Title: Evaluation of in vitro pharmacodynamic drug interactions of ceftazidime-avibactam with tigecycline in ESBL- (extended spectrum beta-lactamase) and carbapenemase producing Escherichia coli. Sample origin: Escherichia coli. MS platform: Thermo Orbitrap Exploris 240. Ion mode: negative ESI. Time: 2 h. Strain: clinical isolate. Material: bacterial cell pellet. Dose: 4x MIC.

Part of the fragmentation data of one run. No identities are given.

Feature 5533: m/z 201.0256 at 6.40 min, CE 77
59.014 1000; 61.988 50; 157.036 67; 201.025 75

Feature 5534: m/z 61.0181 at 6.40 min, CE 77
61.018 1000

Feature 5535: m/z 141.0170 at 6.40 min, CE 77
59.014 1000

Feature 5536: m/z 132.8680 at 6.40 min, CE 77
67.978 17; 79.332 15; 107.166 17; 117.658 16; 118.789 16; 125.479 15; 132.868 1000

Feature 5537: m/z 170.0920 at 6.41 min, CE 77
72.009 487; 135.991 152; 153.065 1000; 170.092 559

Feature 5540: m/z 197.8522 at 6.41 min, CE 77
45.993 36; 61.988 1000; 197.852 44

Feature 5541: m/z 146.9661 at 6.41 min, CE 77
45.993 32; 61.988 1000

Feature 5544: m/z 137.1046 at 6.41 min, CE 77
91.070 17; 137.105 1000

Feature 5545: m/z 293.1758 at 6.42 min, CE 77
71.014 92; 104.052 72; 119.039 79; 139.063 71; 163.123 71; 182.924 76; 192.117 74; 220.146 576; 221.154 1000; 236.106 504

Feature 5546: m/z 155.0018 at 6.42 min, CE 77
42.988 817; 43.781 1000; 48.999 786; 52.561 805; 70.578 719; 71.130 805; 78.489 902; 112.515 707

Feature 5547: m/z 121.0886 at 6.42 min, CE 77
41.767 62; 44.401 70; 50.230 65; 70.133 80; 77.268 76; 121.089 1000

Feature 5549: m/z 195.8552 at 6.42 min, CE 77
45.994 35; 61.988 1000; 195.855 35

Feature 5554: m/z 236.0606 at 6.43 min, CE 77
59.014 1000; 103.068 77; 154.058 219; 165.162 69

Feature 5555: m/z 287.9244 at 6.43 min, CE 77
52.071 456; 59.014 566; 123.972 487; 251.948 1000

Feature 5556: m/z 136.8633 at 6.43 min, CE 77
53.575 43; 55.532 45; 66.247 43; 74.480 39; 136.863 1000

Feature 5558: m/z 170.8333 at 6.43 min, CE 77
40.066 7; 89.025 9; 170.833 1000

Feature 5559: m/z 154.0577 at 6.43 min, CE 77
47.999 1000; 154.058 30

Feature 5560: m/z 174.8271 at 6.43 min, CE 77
106.624 27; 166.015 31; 172.655 30; 174.829 1000

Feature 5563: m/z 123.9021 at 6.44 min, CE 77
42.003 39; 42.109 44; 46.529 44; 48.069 39; 49.120 46; 83.214 48; 87.129 42; 123.902 1000

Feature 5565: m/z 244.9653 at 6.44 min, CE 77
59.014 1000; 86.079 140; 92.104 156; 169.966 181

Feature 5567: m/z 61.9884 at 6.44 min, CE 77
45.994 62; 61.988 1000

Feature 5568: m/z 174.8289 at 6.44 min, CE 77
63.954 29; 70.011 25; 76.998 28; 129.159 29; 174.829 1000

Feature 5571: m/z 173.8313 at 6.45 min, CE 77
55.799 177; 61.988 399; 90.356 169; 92.287 166; 173.831 1000

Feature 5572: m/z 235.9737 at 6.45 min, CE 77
51.439 74; 59.014 1000; 81.183 89; 83.899 74; 98.697 78; 114.537 81; 118.167 82; 154.058 156

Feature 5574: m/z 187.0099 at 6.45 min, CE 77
44.998 720; 47.916 374; 59.014 1000; 85.916 446; 159.015 796

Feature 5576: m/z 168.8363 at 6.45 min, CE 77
80.844 10; 80.917 10; 162.796 9; 168.836 1000

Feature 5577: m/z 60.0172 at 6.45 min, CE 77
60.017 1000

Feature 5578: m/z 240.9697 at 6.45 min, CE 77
59.014 1000; 117.882 61; 230.099 56

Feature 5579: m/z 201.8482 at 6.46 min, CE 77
45.993 42; 59.014 514; 60.017 60; 61.988 1000; 75.110 42

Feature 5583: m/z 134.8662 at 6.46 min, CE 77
99.926 19; 134.866 1000

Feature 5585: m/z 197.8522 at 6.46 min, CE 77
45.994 34; 61.988 1000; 197.853 54

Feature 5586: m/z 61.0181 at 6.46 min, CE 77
61.018 1000

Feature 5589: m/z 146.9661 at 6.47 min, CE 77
45.993 30; 61.988 1000

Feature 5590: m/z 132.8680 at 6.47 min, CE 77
46.515 15; 117.148 17; 132.868 1000

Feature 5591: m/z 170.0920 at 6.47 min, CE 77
66.002 160; 72.009 511; 109.076 177; 153.066 1000; 170.093 667

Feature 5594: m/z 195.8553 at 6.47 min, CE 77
45.994 33; 61.988 1000; 195.856 41

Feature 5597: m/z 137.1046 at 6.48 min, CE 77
94.981 30; 137.105 1000

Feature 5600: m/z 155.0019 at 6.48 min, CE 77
40.281 993; 55.280 953; 56.328 953; 68.383 1000; 93.291 849; 109.296 952

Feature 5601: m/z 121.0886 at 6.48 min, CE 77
55.907 63; 73.894 68; 92.081 73; 121.089 1000

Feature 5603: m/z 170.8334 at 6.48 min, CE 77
44.979 7; 54.997 8; 89.024 9; 102.869 7; 170.833 1000

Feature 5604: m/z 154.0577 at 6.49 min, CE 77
47.999 1000; 154.058 26

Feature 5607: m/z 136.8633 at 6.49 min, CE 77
92.883 46; 94.981 57; 131.826 46; 136.863 1000

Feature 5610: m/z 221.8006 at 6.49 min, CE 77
81.883 131; 105.393 130; 123.902 1000; 174.533 132

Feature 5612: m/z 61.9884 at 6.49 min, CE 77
45.993 64; 61.988 1000

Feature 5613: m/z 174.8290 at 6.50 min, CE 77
46.182 24; 50.144 23; 57.248 24; 62.006 27; 84.536 25; 88.526 26; 100.298 23; 174.828 1000

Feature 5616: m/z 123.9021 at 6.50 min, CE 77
46.587 45; 49.271 41; 49.477 49; 93.651 53; 123.902 1000

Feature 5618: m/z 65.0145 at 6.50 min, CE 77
49.184 73; 65.015 1000

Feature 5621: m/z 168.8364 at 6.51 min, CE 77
65.968 9; 107.074 9; 168.836 1000

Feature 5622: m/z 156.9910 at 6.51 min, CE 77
48.797 58; 59.014 1000; 98.262 66; 118.660 70

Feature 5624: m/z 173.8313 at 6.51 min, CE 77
61.988 284; 80.710 193; 91.164 162; 140.722 216; 173.832 1000

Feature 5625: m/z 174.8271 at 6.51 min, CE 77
44.717 25; 57.389 29; 85.788 24; 133.589 23; 152.933 27; 174.829 1000
